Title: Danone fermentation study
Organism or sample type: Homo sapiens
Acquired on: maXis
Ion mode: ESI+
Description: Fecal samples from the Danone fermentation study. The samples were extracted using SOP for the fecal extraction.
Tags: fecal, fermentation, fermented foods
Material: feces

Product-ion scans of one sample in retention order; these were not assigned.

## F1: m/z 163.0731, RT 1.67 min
- large, > 33 %: 163.073 105.032
- medium, 8–33 %: 106.037
- small, ≤ 8 %: 122.025 119.035 160.057 139.977 107.050

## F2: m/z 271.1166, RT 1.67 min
- large, > 33 %: 271.119 212.071
- medium, 8–33 %: 170.067 137.063 228.112 254.092 243.063 243.035
- small, ≤ 8 %: 107.038 127.073 160.990 240.045 229.113 269.158 186.091 220.026 144.100 269.181

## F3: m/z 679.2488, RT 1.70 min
- large, > 33 %: 365.136 337.103
- medium, 8–33 %: 366.139 338.108
- small, ≤ 8 %: 530.135 163.072 221.099 367.139 265.146 478.002 220.071 232.934 330.084 440.835 273.894 364.883 364.937 561.794

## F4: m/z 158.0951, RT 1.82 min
- large, > 33 %: 158.097 143.072
- medium, 8–33 %: 125.002
- small, ≤ 8 %: 115.052 153.025 147.065 107.952 124.985 155.066 113.095 130.068 136.952 106.988 105.032 117.057 144.079 74.934 131.972

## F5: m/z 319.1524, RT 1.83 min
- large, > 33 %: 277.126 319.153
- medium, 8–33 %: 317.149 259.121 302.134 127.039 145.050 150.071 158.111 242.069 140.082 164.158 255.083 275.141 85.064 105.030 272.061 278.090

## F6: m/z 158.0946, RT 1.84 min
- large, > 33 %: 158.097
- medium, 8–33 %: 125.002 143.071 119.961 135.049 153.956
- small, ≤ 8 %: 113.060 129.069 136.045 113.092 141.085

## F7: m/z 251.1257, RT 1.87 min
- large, > 33 %: 207.111 175.150 206.150 148.049 175.059 113.064 135.041 179.084 121.101 149.057 151.074 206.092 138.055 195.027 210.993 242.863 137.047 157.100

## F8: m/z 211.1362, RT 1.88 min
- large, > 33 %: 149.060
- medium, 8–33 %: 105.034 150.060 193.132
- small, ≤ 8 %: 201.091 206.090 124.078 111.079 133.064 151.112 106.035 150.022 95.034 170.116 202.908 152.109 177.041 188.967

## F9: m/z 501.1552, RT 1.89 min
- large, > 33 %: 501.157
- medium, 8–33 %: 498.208 499.161 498.174 158.061 149.065 185.077 356.071 387.112
- small, ≤ 8 %: 415.006 292.106 105.029 265.099 296.034 397.135 126.095 221.074 334.101

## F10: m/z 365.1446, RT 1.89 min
- large, > 33 %: 347.169 350.908 267.067 357.075 267.172 363.270 165.089 240.085 159.081 202.122 285.053 126.090 194.993 243.132 269.083 141.046 318.177 254.147

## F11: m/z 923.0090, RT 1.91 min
- large, > 33 %: 923.012 789.989 677.975
- medium, 8–33 %: 565.961 247.931 321.926
- small, ≤ 8 %: 453.948 229.920 319.932 657.976 433.942 250.911 431.945 790.995 545.950 678.972 341.932 451.954

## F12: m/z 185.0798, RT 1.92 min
- large, > 33 %: 185.081
- medium, 8–33 %: 153.052 121.066 139.035 174.079 154.063 125.057
- small, ≤ 8 %: 153.083 116.979 143.964 155.071 164.065 181.953 139.079 159.969 110.054 149.126 163.963

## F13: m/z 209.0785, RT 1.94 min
- large, > 33 %: 209.081 149.059 105.032
- medium, 8–33 %: 207.048 166.118 144.043 204.971 94.024 181.961 84.085 174.129 191.031 194.993 164.072 178.065 180.034 181.075 207.138

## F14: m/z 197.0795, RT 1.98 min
- large, > 33 %: 197.081 151.038
- medium, 8–33 %: 179.071 181.089 125.059 152.044 125.020
- small, ≤ 8 %: 183.050 105.032 161.096 180.941 167.066 180.068 181.038 173.986 129.091 173.135 155.109

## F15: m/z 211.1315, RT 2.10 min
- large, > 33 %: 149.057
- medium, 8–33 %: 169.124 105.032 99.041 150.063 153.089 152.117 95.048 135.083
- small, ≤ 8 %: 105.015 109.067 133.098 106.036 175.079 200.053 160.889 161.182 151.064

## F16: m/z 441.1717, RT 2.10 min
- large, > 33 %: 441.173
- medium, 8–33 %: 233.073
- small, ≤ 8 %: 86.101 241.147 439.147 176.108 186.026 190.855 200.081 324.068 268.094 417.090 277.089 429.676 240.072 185.052 143.027 355.064

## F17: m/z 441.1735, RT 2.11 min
- large, > 33 %: 441.172
- medium, 8–33 %: 233.074
- small, ≤ 8 %: 439.222 183.081 399.944 308.179 129.092 144.135 208.071 202.044 81.028 110.068 168.078 172.044 231.108 291.148 130.159 241.044

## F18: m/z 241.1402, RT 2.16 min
- large, > 33 %: 241.138
- medium, 8–33 %: 164.073 95.125 195.139 98.974 160.038 219.032 205.117 153.058 218.975
- small, ≤ 8 %: 137.055 165.004 97.030 123.057 144.098 225.183 227.991 105.037

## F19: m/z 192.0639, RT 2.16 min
- large, > 33 %: 146.059
- medium, 8–33 %: 174.052 192.065
- small, ≤ 8 %: 128.047 147.061 168.113 130.944 129.053 148.989 81.067 106.054 175.063 145.001

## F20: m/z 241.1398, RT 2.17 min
- large, > 33 %: 241.141
- medium, 8–33 %: 222.112 106.036 223.091 206.110 223.143 105.028
- small, ≤ 8 %: 110.973 219.988 191.131 111.082 193.053 98.059 197.130 154.990 219.877 174.980 174.085

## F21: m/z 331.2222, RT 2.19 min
- large, > 33 %: 149.059
- medium, 8–33 %: 172.133 331.222 150.062 154.121 123.043
- small, ≤ 8 %: 329.153 105.031 175.075 297.104 95.048 249.106 281.801 119.045 123.018 151.093 219.998 182.114

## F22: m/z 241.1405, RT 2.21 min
- large, > 33 %: 241.142
- medium, 8–33 %: 223.062 127.035
- small, ≤ 8 %: 110.978 180.005 128.984 99.044 101.060 125.062 160.933 231.095 201.000 118.923 118.065 176.128 187.122 225.147 190.924

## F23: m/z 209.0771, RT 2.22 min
- large, > 33 %: 209.078
- medium, 8–33 %: 149.057
- small, ≤ 8 %: 127.112 135.039 96.087 134.041 196.034 107.042 159.067 106.061 181.100 105.031 95.045 111.112 163.025 163.064 131.085 180.103

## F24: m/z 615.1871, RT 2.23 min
- large, > 33 %: 337.104
- medium, 8–33 %: 338.108 301.073
- small, ≤ 8 %: 303.067 301.044 197.087 338.065 149.052 175.088 442.133 283.080 299.144 613.229 155.125 418.998 613.192 167.070 167.105

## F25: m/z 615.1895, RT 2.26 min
- large, > 33 %: 337.104
- medium, 8–33 %: 338.105 181.048 325.171 233.075 391.181 533.687 174.106 299.141 612.230 167.074 613.268 358.029 473.096 215.114 301.076 610.686 289.062

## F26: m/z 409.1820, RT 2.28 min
- large, > 33 %: 409.183 407.187
- medium, 8–33 %: 223.145 147.046 346.738 268.083 393.706 147.109 360.880 376.270 105.071 278.167 176.071 383.689 193.117 190.136 245.048 263.206

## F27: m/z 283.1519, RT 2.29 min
- large, > 33 %: 283.151
- medium, 8–33 %: 265.153 172.063 281.131 181.066
- small, ≤ 8 %: 121.102 281.152 160.991 224.094 107.086 241.143 266.150 232.977 98.070 134.009 194.112 264.158 239.004

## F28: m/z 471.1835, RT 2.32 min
- large, > 33 %: 471.183
- medium, 8–33 %: 243.093 469.199 185.043 182.050 234.081 469.261 137.057
- small, ≤ 8 %: 162.095 468.165 181.043 423.240 181.098 186.059 240.085 284.045 253.150 330.110

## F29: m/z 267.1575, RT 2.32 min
- large, > 33 %: 267.160
- medium, 8–33 %: 265.186 210.088 249.101 100.077 209.105 171.114
- small, ≤ 8 %: 125.033 204.055 84.081 159.080 179.005 265.122 126.961 170.073 196.005 223.005 116.052

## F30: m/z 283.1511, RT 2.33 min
- large, > 33 %: 283.152
- medium, 8–33 %: 265.145
- small, ≤ 8 %: 151.073 246.081 281.135 160.994 179.106 236.130 265.108 266.057 123.041 272.067 240.134 137.075 189.009 98.068 210.080 258.917

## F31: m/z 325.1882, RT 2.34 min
- large, > 33 %: 325.191
- medium, 8–33 %: 124.076 323.162 125.079 307.172 221.103 238.119 279.109 225.055 156.063 228.082
- small, ≤ 8 %: 323.202 137.043 112.039 237.055 256.142 136.070 153.086

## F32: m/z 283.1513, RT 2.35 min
- large, > 33 %: 283.151
- medium, 8–33 %: 265.142 281.134 265.190
- small, ≤ 8 %: 99.042 247.129 263.106 266.180 163.108 254.083 119.092 270.111 161.028 135.121 210.094 243.094 224.132 180.139

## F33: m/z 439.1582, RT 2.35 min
- large, > 33 %: 133.063 439.157
- medium, 8–33 %: 163.037 437.228 205.046 325.107 233.076 134.064 151.039 301.103 387.879 181.100 191.069 108.047 235.058 297.129 293.043 266.067

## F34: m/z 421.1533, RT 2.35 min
- large, > 33 %: 133.063 295.094 403.138 111.047 385.132 180.986 363.160 136.080 311.133 419.153 202.090 266.109 321.112 415.186 337.107 364.155 205.058 357.240

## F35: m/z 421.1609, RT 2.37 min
- large, > 33 %: 421.166
- medium, 8–33 %: 419.230 173.076 363.161 404.176 403.146 133.068 337.104 221.136 305.140 364.165 237.063 176.987 394.661 164.099 120.067 130.097 220.089

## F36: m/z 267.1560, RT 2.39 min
- large, > 33 %: 267.157
- medium, 8–33 %: 249.141 249.106 250.105 209.118 258.047 105.031 134.060 178.047 251.105 191.057
- small, ≤ 8 %: 250.188 185.163 207.072 265.042 197.062 196.086 139.047

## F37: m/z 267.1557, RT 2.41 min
- large, > 33 %: 267.156
- medium, 8–33 %: 249.105 134.057 248.090 250.119 187.097 202.100 246.083 149.063 178.050 209.085
- small, ≤ 8 %: 164.113 171.067 207.107 240.141 99.049 110.065 169.078

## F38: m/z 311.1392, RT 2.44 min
- large, > 33 %: 294.113 130.063 234.091 205.095 188.071 295.121
- medium, 8–33 %: 309.181 206.097 107.046 309.123 236.109 99.041 137.066 123.079 95.084 111.043 193.051 235.031

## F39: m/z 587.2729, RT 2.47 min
- large, > 33 %: 587.269
- medium, 8–33 %: 569.260 337.107
- small, ≤ 8 %: 338.165 570.271 225.090 181.046 167.072 283.153 204.097 585.220 338.097 380.197 260.131 338.128 371.166 275.168 284.137

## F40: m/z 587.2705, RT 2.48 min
- large, > 33 %: 587.269
- medium, 8–33 %: 569.256 337.099 225.090 181.049 570.261 585.255
- small, ≤ 8 %: 147.043 443.229 258.146 149.061 541.280 585.206 186.085 267.099 338.175 189.051 343.127

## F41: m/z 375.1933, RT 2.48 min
- large, > 33 %: 375.192 315.170
- medium, 8–33 %: 285.158 297.160 123.096 222.127 84.079 312.164 339.166 252.137 149.057 373.245 130.088 158.092 123.046 240.139 243.117 313.158

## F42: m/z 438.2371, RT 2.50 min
- large, > 33 %: 438.239
- medium, 8–33 %: 421.211 251.071 436.235
- small, ≤ 8 %: 172.141 422.221 308.139 350.136 252.104 252.075 293.072 348.125 225.088 291.070 183.083 139.050 249.057 409.184

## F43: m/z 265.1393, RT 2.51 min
- large, > 33 %: 265.140 207.099
- medium, 8–33 %: 249.108 248.160 233.067 90.054 144.034 116.065 262.028
- small, ≤ 8 %: 249.078 208.102 249.157 204.059 247.060 189.106 209.099 183.104 193.109

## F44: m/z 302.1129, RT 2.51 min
- large, > 33 %: 302.114 149.070
- medium, 8–33 %: 153.076 165.065 138.055 149.047 137.046 154.083
- small, ≤ 8 %: 150.073 140.067 267.125 179.113 180.106 121.071 166.072 279.076 256.197 148.064

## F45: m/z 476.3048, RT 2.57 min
- large, > 33 %: 459.280 476.307 133.086
- medium, 8–33 %: 460.283 89.059 221.136 177.110 233.077 457.207 183.111 474.163 318.123 198.122 255.103 235.068 313.158
- small, ≤ 8 %: 473.319 176.097

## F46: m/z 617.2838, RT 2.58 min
- large, > 33 %: 617.282
- medium, 8–33 %: 599.266 255.099 337.101 614.344 600.272 297.114
- small, ≤ 8 %: 615.262 614.266 186.090 258.142 219.057 365.134 136.071 396.197 188.043 223.073 275.167

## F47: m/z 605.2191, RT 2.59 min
- large, > 33 %: 605.225
- medium, 8–33 %: 365.132 337.110 249.111 261.110 285.017 295.148 602.284 278.063 265.146 602.223 287.008 293.133 351.158
- small, ≤ 8 %: 338.117 603.260 574.234 268.121

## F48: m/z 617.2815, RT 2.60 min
- large, > 33 %: 617.283
- medium, 8–33 %: 599.269 297.110 600.270 255.097 204.097 337.105
- small, ≤ 8 %: 150.100 571.280 438.196 601.270 474.234 614.211 181.052 473.238 491.215 521.245 365.138

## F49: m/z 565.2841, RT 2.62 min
- large, > 33 %: 565.284
- medium, 8–33 %: 563.141 337.100 563.209
- small, ≤ 8 %: 338.113 345.143 312.143 365.084 281.145 323.143 355.177 389.131 365.140 482.158 163.078 279.178 283.150 322.017

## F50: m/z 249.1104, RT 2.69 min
- large, > 33 %: 249.112
- medium, 8–33 %: 204.076 187.078 159.081 161.062
- small, ≤ 8 %: 155.055 129.071 233.151 170.075 131.048 219.101 188.075 128.062 158.063 219.067 231.154 133.059 232.090

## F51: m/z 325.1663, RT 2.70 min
- large, > 33 %: 126.091 325.168 263.160
- medium, 8–33 %: 182.079 136.074 164.066 323.140 200.089 83.083 307.154 183.069
- small, ≤ 8 %: 115.035 323.233 84.088 217.127 308.150 309.150 194.096

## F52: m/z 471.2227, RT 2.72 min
- large, > 33 %: 471.223
- medium, 8–33 %: 255.102 297.111 223.075 157.105
- small, ≤ 8 %: 315.121 98.057 253.085 115.085 195.080 295.095 237.088 298.116 341.098 177.109 256.105 167.086 203.070

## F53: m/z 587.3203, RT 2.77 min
- large, > 33 %: 587.320 255.101 585.273 584.296
- medium, 8–33 %: 553.263 115.084 544.311 411.189 585.237 570.301 267.154 180.098 258.141 337.169 467.229 283.156 502.317 413.208

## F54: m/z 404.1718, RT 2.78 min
- large, > 33 %: 404.173 149.059
- medium, 8–33 %: 177.053 386.162 402.216 205.057 250.109 387.160 402.162
- small, ≤ 8 %: 232.094 238.108 193.051 329.156 163.041 253.148 341.147 249.078 341.107

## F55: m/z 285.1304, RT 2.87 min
- large, > 33 %: 285.131
- medium, 8–33 %: 283.143 269.138
- small, ≤ 8 %: 107.050 217.084 252.120 99.089 140.104 174.059 217.069 244.072 128.078 221.968 249.090 265.145 173.092 101.059 196.122

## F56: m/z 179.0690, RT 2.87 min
- large, > 33 %: 179.071
- medium, 8–33 %: 147.043 161.062 133.064 136.049 96.938 150.017 158.100 144.089
- small, ≤ 8 %: 117.072 129.948 161.041 118.924 129.100 134.069 159.969 164.977 119.048

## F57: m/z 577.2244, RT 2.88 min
- large, > 33 %: 577.227
- medium, 8–33 %: 276.116 337.101 267.155 365.131
- small, ≤ 8 %: 180.102 291.116 575.227 245.046 89.059 574.248 287.057 265.147 184.069 574.222 338.110 261.113 167.069

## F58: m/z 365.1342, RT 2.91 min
- large, > 33 %: 365.136
- medium, 8–33 %: 236.138
- small, ≤ 8 %: 149.057 208.055 151.037 170.077 231.144 264.091 209.078 144.065 242.992 225.091 148.053 327.095 265.137 218.127 174.094 95.037

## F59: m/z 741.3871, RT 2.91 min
- large, > 33 %: 741.389
- small, ≤ 8 %: 491.588 269.103 338.095 287.959 425.225 539.102 737.434 739.295 738.443 374.123 97.068 720.412 189.089 289.766 327.054 395.110 441.651

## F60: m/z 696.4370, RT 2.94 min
- large, > 33 %: 696.439
- medium, 8–33 %: 89.059 133.085 679.410 680.402
- small, ≤ 8 %: 337.114 177.108 549.154 359.087 381.192 237.107 379.168 685.772 365.121 265.157 351.173 207.064 248.140
